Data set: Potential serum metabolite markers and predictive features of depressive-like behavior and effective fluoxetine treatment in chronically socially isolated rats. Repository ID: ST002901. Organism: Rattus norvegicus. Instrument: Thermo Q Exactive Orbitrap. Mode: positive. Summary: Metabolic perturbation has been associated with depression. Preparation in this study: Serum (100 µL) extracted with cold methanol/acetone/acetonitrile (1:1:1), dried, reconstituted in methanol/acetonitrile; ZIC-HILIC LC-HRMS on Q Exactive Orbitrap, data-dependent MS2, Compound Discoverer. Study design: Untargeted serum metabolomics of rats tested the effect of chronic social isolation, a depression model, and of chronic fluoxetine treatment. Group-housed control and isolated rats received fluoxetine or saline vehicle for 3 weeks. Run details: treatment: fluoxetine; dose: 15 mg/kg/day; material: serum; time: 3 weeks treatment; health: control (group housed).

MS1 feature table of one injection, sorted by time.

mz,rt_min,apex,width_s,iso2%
212.149,1.44,3.7e5,20,-
168.123,1.44,2.8e5,23,-
162.091,1.44,2.6e5,20,-
227.127,1.44,6.8e4,17,-
297.144,1.49,1.5e6,13,-
235.107,1.49,1.0e6,13,-
146.980,1.49,8.7e5,69,-
120.044,1.49,6.0e5,20,-
226.143,1.49,4.8e5,13,-
209.101,1.49,1.4e5,16,-
214.107,1.49,1.4e5,23,-
300.180,1.49,9.1e4,17,-
145.985,1.49,7.6e4,53,-
226.127,1.49,7.5e4,13,-
288.180,1.49,5.0e4,20,-
124.039,1.54,1.4e6,13,-
160.096,1.54,1.3e6,13,-
60.045,1.54,1.2e6,26,-
194.081,1.54,1.1e6,16,-
158.081,1.54,8.7e5,13,-
285.075,1.54,8.2e5,19,-
186.112,1.54,8.1e5,20,-
344.227,1.54,5.9e5,9,-
212.127,1.54,5.7e5,13,-
89.071,1.54,4.1e5,9,-
206.081,1.54,3.9e5,13,-
188.070,1.54,3.8e5,13,-
172.096,1.54,3.6e5,23,-
152.070,1.54,3.1e5,13,-
155.081,1.54,3.0e5,13,-
198.112,1.54,2.9e5,20,-
197.092,1.54,2.6e5,9,-
142.086,1.54,2.4e5,13,-
255.112,1.54,2.3e5,20,-
183.112,1.54,2.1e5,16,-
125.071,1.54,2.1e5,13,-
144.102,1.54,2.1e5,13,-
211.107,1.54,2.1e5,16,-
125.096,1.54,2.0e5,13,-
261.122,1.54,2.0e5,13,-
244.117,1.54,1.9e5,22,-
238.107,1.54,1.8e5,16,-
140.070,1.54,1.8e5,13,-
156.102,1.54,1.7e5,23,-
143.081,1.54,1.7e5,10,-
119.060,1.54,1.7e5,19,-
130.050,1.54,1.4e5,13,-
216.122,1.54,1.3e5,20,-
206.117,1.54,1.3e5,26,-
167.081,1.54,1.3e5,49,-
182.081,1.54,1.1e5,19,-
132.080,1.54,1.1e5,26,-
136.075,1.54,8.5e4,26,-
149.071,1.54,8.1e4,13,-
111.055,1.59,1.6e6,13,-
245.091,1.59,1.0e6,16,-
247.107,1.59,9.6e5,19,-
164.070,1.59,7.8e5,9,-
146.081,1.59,5.5e5,9,-
169.097,1.59,5.5e5,13,-
170.081,1.59,4.9e5,13,-
213.123,1.59,4.9e5,16,-
141.065,1.59,3.9e5,13,-
83.057,1.59,3.4e5,26,-
188.128,1.59,2.8e5,20,-
110.060,1.59,2.6e5,13,-
147.063,1.59,2.4e5,16,-
208.133,1.59,2.3e5,13,-
188.091,1.59,2.1e5,16,-
159.091,1.59,2.0e5,16,-
112.075,1.59,1.9e5,13,-
148.075,1.59,1.9e5,9,-
144.065,1.59,1.7e5,26,-
301.117,1.59,1.3e5,16,-
83.050,1.59,7.4e4,62,-
136.021,1.59,2.6e4,49,-
132.065,1.65,1.2e6,9,-
219.112,1.65,8.7e5,19,-
388.253,1.65,5.7e5,13,-
201.102,1.65,5.3e5,19,-
79.021,1.65,4.5e5,10,-
160.075,1.65,4.2e5,9,-
128.107,1.65,3.8e5,13,-
225.123,1.65,3.1e5,16,-
189.094,1.65,2.6e5,9,-
128.070,1.65,2.1e5,22,-
76.039,1.65,2.0e5,16,-
114.055,1.65,1.9e5,16,-
271.164,1.65,5.8e4,19,-
104.070,1.70,8.8e5,13,-
104.107,1.70,7.2e5,19,-
177.102,1.70,5.1e5,16,-
283.128,1.70,3.8e5,10,-
342.335,1.70,3.8e5,19,-
195.112,1.70,3.0e5,16,-
151.086,1.70,2.5e5,22,-
366.335,1.70,2.3e5,29,-
601.263,1.70,2.2e5,10,-
370.367,1.70,2.1e5,29,-
135.091,1.70,1.4e5,13,-
390.335,1.70,1.1e5,22,-
139.050,1.70,7.5e4,40,-
384.346,1.70,6.1e4,49,-
147.983,1.70,5.1e4,33,-
116.070,1.75,1.0e6,55,-
202.107,1.75,8.4e5,10,-
432.279,1.75,7.9e5,10,-
187.144,1.75,6.8e5,13,-
184.096,1.75,6.4e5,16,-
83.058,1.75,6.3e5,16,-
96.044,1.75,4.3e5,10,-
299.138,1.75,2.8e5,13,-
171.112,1.75,1.9e5,13,-
141.102,1.75,1.1e5,19,-
82.052,1.75,5.1e4,39,-
256.299,1.75,4.8e4,13,-
241.099,1.75,4.8e4,46,-
119.089,1.75,4.4e4,22,-
133.105,1.75,4.3e4,39,-
85.060,1.75,4.0e4,29,-
178.089,1.81,5.4e5,10,-
178.063,1.81,4.6e5,13,-
61.040,1.81,4.2e5,35,-
114.091,1.81,3.9e5,16,-
135.055,1.81,3.1e5,13,-
269.094,1.81,2.4e5,13,-
205.133,1.81,2.4e5,16,-
175.047,1.81,2.2e5,13,-
133.076,1.81,2.0e5,13,-
168.065,1.81,1.4e5,13,-
80.049,1.81,9.5e4,29,-
85.067,1.81,7.2e4,52,-
368.424,1.81,5.1e4,29,-
107.060,1.81,4.1e4,16,-
67.029,1.81,3.7e4,16,-
153.059,1.86,7.3e5,10,-
255.064,1.86,5.6e5,13,-
207.045,1.86,2.3e5,33,-
121.076,1.86,1.2e5,10,-
177.054,1.86,1.0e5,22,-
182.117,1.86,1.0e5,13,-
79.041,1.86,6.2e4,46,-
207.149,1.86,4.8e4,16,-
130.065,1.92,9.3e5,13,-
128.062,1.92,6.0e5,16,-
476.305,1.92,4.1e5,13,-
243.101,1.92,2.8e5,10,-
769.208,1.92,2.5e5,13,-
102.055,1.92,2.0e5,13,-
101.071,1.92,2.0e5,62,-
166.049,1.92,2.0e5,16,-
340.084,1.92,1.4e5,13,-
468.169,1.97,7.2e5,20,-
126.091,1.97,5.8e5,36,-
127.050,1.97,4.7e5,23,-
173.128,1.97,2.9e5,10,-
125.021,1.97,9.5e4,29,-
224.068,2.03,1.1e6,23,-
207.076,2.03,6.4e5,16,-
125.107,2.03,4.3e5,10,-
221.110,2.03,3.5e5,19,-
226.065,2.03,3.3e5,23,-
224.108,2.03,2.9e5,16,-
166.034,2.03,2.8e5,26,-
125.010,2.03,2.7e5,23,-
207.042,2.03,2.5e5,16,-
209.043,2.03,2.3e5,19,-
224.055,2.03,2.2e5,19,-
152.061,2.03,2.0e5,16,-
199.107,2.03,2.0e5,16,-
155.081,2.03,1.9e5,13,-
142.077,2.03,1.5e5,23,-
143.118,2.03,1.3e5,13,-
246.065,2.03,1.2e5,19,-
138.010,2.03,1.2e5,23,-
77.038,2.03,1.1e5,19,-
179.026,2.03,1.0e5,26,-
450.159,2.03,9.9e4,19,-
142.065,2.03,7.9e4,23,-
144.089,2.03,7.6e4,23,-
154.023,2.03,6.6e4,29,-
165.046,2.08,1.5e6,23,-
151.031,2.08,9.1e5,23,31
248.083,2.08,8.2e5,23,31
226.069,2.08,8.1e5,23,-
226.071,2.08,7.5e5,19,-
153.069,2.08,7.3e5,19,-
141.010,2.08,7.2e5,23,-
129.069,2.08,6.6e5,23,-
138.994,2.08,6.4e5,23,-
115.054,2.08,6.0e5,23,-
486.178,2.08,5.9e5,10,-
164.074,2.08,5.7e5,13,-
154.077,2.08,5.5e5,19,-
140.026,2.08,5.1e5,26,-
227.078,2.08,4.3e5,26,-
64.016,2.08,3.9e5,46,-
168.080,2.08,3.6e5,23,-
177.046,2.08,3.6e5,23,-
144.093,2.08,3.3e5,23,-
